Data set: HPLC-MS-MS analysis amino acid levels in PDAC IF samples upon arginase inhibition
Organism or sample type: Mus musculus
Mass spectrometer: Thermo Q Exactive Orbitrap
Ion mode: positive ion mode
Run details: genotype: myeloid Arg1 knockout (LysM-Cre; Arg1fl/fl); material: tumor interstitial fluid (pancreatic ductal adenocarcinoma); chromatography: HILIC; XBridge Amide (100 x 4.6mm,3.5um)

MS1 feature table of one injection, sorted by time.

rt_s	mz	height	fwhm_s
374	442.3012	4.3e4	7
374	177.0870	3.2e4	6
375	287.1252	3.5e5	7
375	158.8431	3.1e5	10
375	369.1071	2.9e5	7
375	156.8451	2.9e5	9
375	142.8692	1.5e5	7
375	140.8712	1.4e5	9
375	154.0497	1.3e5	10
375	155.1542	1.2e5	7
375	353.1332	1.2e5	9
375	161.0919	9.9e4	10
375	481.1598	8.3e4	10
375	325.0807	6.6e4	7
375	177.0657	5.7e4	9
375	113.0345	5.6e4	9
375	160.8412	4.3e4	6
375	187.1076	3.9e4	12
375	243.9577	3.4e4	9
375	241.9600	3.1e4	9
375	214.9427	2.6e4	25
377	288.2167	6.2e5	7
377	262.2011	2.7e5	13
377	214.1589	9.4e4	10
377	479.2484	7.9e4	11
377	460.2724	5.7e4	8
377	300.2167	3.9e4	6
377	124.8973	3.4e4	9
378	490.2710	4.5e5	7
378	197.0395	4.0e5	9
378	457.7939	4.0e5	9
378	152.0705	2.7e5	10
378	389.2043	2.1e5	6
378	468.2569	1.7e5	9
378	350.1630	9.5e4	6
378	487.2348	7.8e4	10
378	462.5118	7.4e4	7
378	200.0420	7.3e4	55
378	482.2849	7.2e4	8
378	134.0600	5.1e4	10
378	84.0443	3.1e4	131
378	171.1129	2.6e4	40
379	117.1134	3.3e5	13
379	243.0979	1.9e5	7
379	101.0954	1.7e5	6
379	472.7988	1.6e5	6
379	147.0762	1.6e5	11
379	409.1982	1.2e5	6
379	168.0654	1.2e5	11
379	124.9998	1.1e5	7
379	89.0590	1.0e5	4
379	101.0935	1.0e5	7
379	323.0654	9.3e4	6
379	494.8110	8.6e4	7
379	411.1184	7.0e4	6
379	486.8153	6.8e4	9
379	121.0504	6.7e4	9
379	483.2624	6.6e4	7
379	420.1921	6.5e4	9
379	491.1477	5.1e4	7
379	498.1864	4.7e4	9
379	422.1947	4.6e4	6
379	140.0107	4.5e4	6
379	450.7862	4.5e4	6
379	498.2231	4.5e4	11
379	117.0445	4.3e4	6
379	216.1593	4.3e4	7
379	217.0494	3.9e4	13
379	150.0550	3.3e4	7
379	139.9973	3.1e4	13
379	200.0185	3.0e4	14
381	332.2429	4.0e5	6
381	286.2011	4.0e5	7
381	153.0900	2.6e5	19
381	353.2319	2.6e5	7
381	240.0654	2.6e5	20
381	388.2685	1.5e5	7
381	239.1752	1.4e5	9
381	387.2140	1.0e5	11
381	423.1532	8.6e4	7
381	155.0871	8.2e4	20
381	224.0877	7.4e4	23
381	473.2635	7.3e4	13
381	263.0315	6.1e4	13
381	335.2216	6.0e4	6
381	440.1813	5.5e4	6
381	476.2279	5.3e4	7
381	337.1422	4.3e4	9
381	245.0424	4.1e4	22
381	198.9889	3.7e4	22
381	240.0276	3.5e4	16
381	394.2890	3.2e4	16
381	189.8899	3.2e4	20
382	206.0773	2.8e5	26
382	218.0335	2.2e5	17
382	372.2849	8.7e4	7
382	183.0245	7.4e4	26
382	339.2750	7.1e4	10
382	226.0477	6.1e4	24
382	261.0735	4.2e4	6
382	247.1077	4.1e4	10
382	216.1957	2.6e4	13
384	212.0708	6.6e4	13
384	180.1591	6.3e4	20
384	238.9874	5.4e4	9
384	266.1515	3.9e4	77
384	223.0521	3.6e4	16
385	150.0583	3.5e5	9
385	81.9878	2.6e5	65
385	208.0637	2.3e5	13
385	188.0140	2.2e5	7
385	208.1113	2.1e5	7
385	158.0124	2.1e5	27
385	166.0514	1.5e5	24
385	172.0401	1.1e5	7
385	197.9604	8.7e4	10
385	206.0273	7.7e4	13
385	124.0240	7.3e4	13
385	429.3178	6.4e4	7
385	315.1336	5.2e4	7
385	316.2339	5.1e4	6
385	319.9816	3.7e4	14
385	232.9135	3.1e4	33
385	225.9977	2.6e4	7
386	199.0011	5.9e5	56
386	203.1501	5.7e5	9
386	294.9290	5.7e5	10
386	196.9522	5.1e5	11
386	138.9383	4.7e5	10
386	202.9692	4.7e5	9
386	167.0791	4.4e5	10
386	128.0705	4.0e5	11
386	265.1788	3.4e5	6
386	145.0971	3.0e5	10
386	183.0613	2.9e5	24
386	234.9169	2.8e5	11
386	262.9821	2.8e5	7
386	185.0211	2.8e5	27
386	163.1328	2.6e5	19
386	297.9908	2.3e5	13
386	339.0171	2.2e5	11
386	186.9953	1.8e5	9
386	225.0719	1.6e5	14
386	360.9580	1.5e5	7
386	376.9316	1.5e5	9
386	354.9409	1.1e5	9
386	300.9459	1.1e5	9
386	220.9413	9.3e4	10
386	436.9440	8.6e4	7
386	379.9929	8.0e4	9
386	182.0257	7.8e4	27
386	316.9199	7.5e4	9
386	323.0394	7.2e4	24
386	338.9666	7.0e4	7
386	392.9059	7.0e4	7
386	284.9719	6.8e4	9
386	236.9152	6.1e4	13
386	270.8847	5.8e4	21
386	185.0514	5.3e4	9
386	214.9625	5.1e4	17
386	395.9678	4.8e4	7
386	230.9165	4.2e4	19
386	344.9840	4.2e4	9
386	352.8876	4.1e4	7
386	420.9691	4.0e4	6
386	380.2557	3.8e4	6
386	452.9180	3.7e4	6
386	198.0543	3.6e4	17
386	143.9946	3.3e4	24
386	255.9893	3.3e4	23
386	233.0918	3.0e4	6
386	227.0694	3.0e4	7
388	426.3208	2.1e5	9
388	98.9749	1.2e5	49
388	136.1121	1.0e5	9
388	401.1093	7.6e4	7
388	254.9108	5.7e4	11
388	241.9722	3.7e4	6
388	204.9671	3.6e4	41
388	244.7867	3.3e4	28
388	260.7607	3.2e4	20
388	358.0118	3.1e4	11
389	172.1467	5.1e5	9
389	379.1275	4.8e5	9
389	396.1540	1.8e5	7
389	417.0835	1.6e5	7
389	153.1384	8.6e4	9
389	192.2309	6.1e4	34
389	314.2435	5.1e4	9
389	478.1964	4.1e4	6
389	246.8403	3.7e4	25
389	121.9696	3.7e4	11
391	154.0974	4.3e5	9
391	139.0178	1.6e5	55
391	184.1807	1.3e5	36
391	204.0269	1.1e5	13
391	225.0831	1.0e5	14
391	232.9402	9.1e4	16
391	80.9931	6.3e4	61
391	365.1566	6.1e4	32
391	140.0818	5.8e4	12
391	142.1590	5.7e4	9
391	222.0420	3.9e4	10
391	224.0292	3.6e4	6
391	288.1777	3.5e4	9
391	316.9963	3.3e4	16
391	202.9940	3.2e4	48
392	236.0220	2.2e5	13
392	218.0446	1.8e5	13
392	255.9770	1.4e5	7
392	217.0161	1.3e5	13
392	194.9955	1.2e5	10
392	170.0922	1.0e5	10
392	146.1700	9.9e4	27
392	277.1045	9.4e4	20
392	242.0638	8.2e4	13
392	238.0189	8.1e4	10
392	262.1057	7.0e4	6
392	186.0541	6.6e4	16
392	217.1044	6.3e4	33
392	314.2795	6.2e4	6
392	267.2068	6.1e4	6
392	175.9895	5.5e4	13
392	219.0131	3.8e4	10
392	234.9373	3.0e4	14
394	240.0031	1.2e5	9
394	181.0389	1.0e5	10
394	298.1410	9.2e4	7
394	282.1672	5.5e4	7
394	185.0584	5.3e4	53
394	321.0589	5.3e4	7
394	179.1035	4.4e4	6
394	259.0711	4.0e4	10
394	121.5413	3.3e4	6
395	203.0624	5.4e5	12
395	121.0397	5.3e5	7
395	159.0074	4.6e5	13
395	111.5367	3.9e5	7
395	170.1287	3.8e5	32
395	260.0664	3.0e5	10
395	130.5426	2.4e5	7
395	109.5317	1.4e5	6
395	121.0720	9.0e4	9
395	239.0502	8.7e4	13
395	83.0216	7.6e4	10
395	183.1491	7.6e4	29
395	119.0346	7.4e4	6
395	100.0287	6.9e4	6
395	251.1024	6.4e4	7
395	132.0500	5.9e4	7
395	150.1276	5.8e4	9
395	255.0277	5.7e4	9
395	190.1436	5.1e4	9
395	177.0183	4.9e4	12
395	100.5262	4.5e4	6
395	150.9592	4.4e4	9
395	283.1036	4.3e4	7
395	498.1855	4.3e4	7
395	279.0721	3.7e4	6
395	251.9192	3.4e4	14
395	218.0068	3.3e4	10
395	89.0696	3.2e4	52
395	62.0369	3.2e4	9
395	223.0328	3.1e4	9
395	196.9924	3.0e4	7
397	164.9351	6.1e5	9
397	148.9611	6.1e5	9
397	260.0553	2.8e5	14
397	219.0288	2.7e5	14
397	132.9872	2.5e5	10
397	242.1860	7.3e4	6
397	166.9332	7.2e4	10
397	244.0888	6.8e4	10
397	321.1306	6.6e4	25
397	265.9736	6.5e4	13
397	233.0784	5.4e4	36
397	220.1367	5.2e4	6
397	188.8254	5.2e4	25
397	201.0312	4.7e4	12
397	195.1491	4.1e4	6
397	284.2330	3.9e4	20
397	497.4784	3.1e4	26
397	143.0297	2.9e4	10
397	192.1381	2.6e4	13
397	125.0903	2.5e4	26
398	184.0565	5.1e5	16
398	256.9846	2.3e5	17
398	241.0112	1.7e5	19
398	218.1749	1.3e5	7
398	214.1548	6.9e4	7
398	98.9955	6.6e4	10
398	156.1018	6.3e4	10
398	452.3587	4.9e4	6
398	227.2116	4.8e4	7
398	73.0761	4.8e4	17
398	225.0330	4.3e4	16
398	249.9998	4.3e4	12
398	439.1120	4.3e4	6
398	225.1343	4.1e4	25
398	169.0583	3.6e4	9
398	246.7839	3.6e4	25
398	262.7579	3.5e4	20
398	465.2607	3.1e4	10
398	248.1633	3.0e4	20
398	337.1434	2.8e4	20
398	322.9238	2.6e4	7
398	341.1560	2.5e4	7
400	304.2115	1.5e5	10
400	202.0671	7.0e4	14
400	186.8283	6.0e4	26
400	456.1385	4.5e4	6
400	153.1021	3.7e4	15
400	274.1870	3.3e4	7
400	216.9664	2.7e4	10
401	160.1331	1.7e5	9
401	208.1331	2.7e4	6
402	126.1277	1.7e5	10
402	139.1229	8.3e4	29
402	230.1749	7.3e4	10
402	302.1707	6.1e4	19
402	239.1059	5.9e4	10
402	253.2273	5.7e4	9
402	251.9492	5.2e4	9
402	172.8515	4.1e4	26
402	87.0916	2.8e4	25
404	434.3118	1.3e5	7
404	206.1148	1.2e5	10
404	269.2222	6.2e4	13
404	286.2121	5.6e4	10
404	235.9753	5.5e4	7
404	169.1336	4.6e4	17
404	220.1329	4.5e4	6
404	234.9614	4.2e4	10
404	352.8871	3.1e4	11
404	285.2280	3.1e4	16
404	176.9351	2.8e4	9
404	268.9460	2.6e4	13
405	320.1812	1.7e5	17
405	473.2638	5.2e4	7
405	226.1911	4.8e4	9
405	88.1121	4.3e4	27
405	190.9717	2.7e4	10
407	339.0170	1.7e5	23
407	232.0490	1.2e5	10
407	395.0859	8.8e4	9
407	296.9270	8.7e4	19
407	412.1125	7.1e4	9
407	378.0706	6.6e4	7
407	258.1698	5.7e4	16
407	254.9108	5.0e4	19
407	359.2282	3.7e4	14
407	198.9505	3.5e4	19
407	323.0019	3.2e4	13
407	282.0133	2.7e4	7
408	191.0225	1.3e5	10
408	160.9012	9.2e4	17
408	264.0534	7.8e4	10
408	338.9664	7.1e4	20
408	179.1312	6.6e4	11
408	175.0450	5.9e4	7
408	150.9767	5.4e4	20
408	251.0436	4.6e4	6
408	164.1282	2.8e4	23
410	294.9289	4.5e5	19
410	115.0502	1.5e5	19
410	197.1032	1.5e5	10
410	201.0262	1.3e5	24
410	256.9733	7.5e4	20
410	148.0424	7.2e4	14
410	316.1612	6.4e4	9
410	258.1082	4.6e4	9
410	132.0768	4.1e4	23
410	331.9881	4.0e4	20
410	157.1333	3.4e4	17
410	112.0505	3.4e4	13
410	256.9641	2.8e4	10
411	174.1488	5.0e5	10
411	136.0619	4.1e5	17
411	223.2731	2.2e5	29
411	188.1755	2.1e5	32
411	240.0654	2.0e5	23
411	360.9579	1.9e5	17
411	284.1257	1.8e5	10
411	121.0396	1.6e5	8
411	232.2018	1.5e5	10
411	220.9412	1.2e5	17
411	300.9458	1.2e5	16
411	239.9770	1.2e5	21
411	354.9408	8.4e4	20
411	228.1592	7.6e4	7
411	316.9196	7.6e4	17
411	436.9437	7.2e4	17
411	75.0917	5.5e4	11
411	144.9273	4.9e4	16
411	252.9718	4.4e4	14
411	269.1006	4.1e4	10
411	143.9945	3.9e4	19
411	319.9814	3.2e4	8
411	178.1231	3.2e4	16
413	137.0394	6.0e5	8
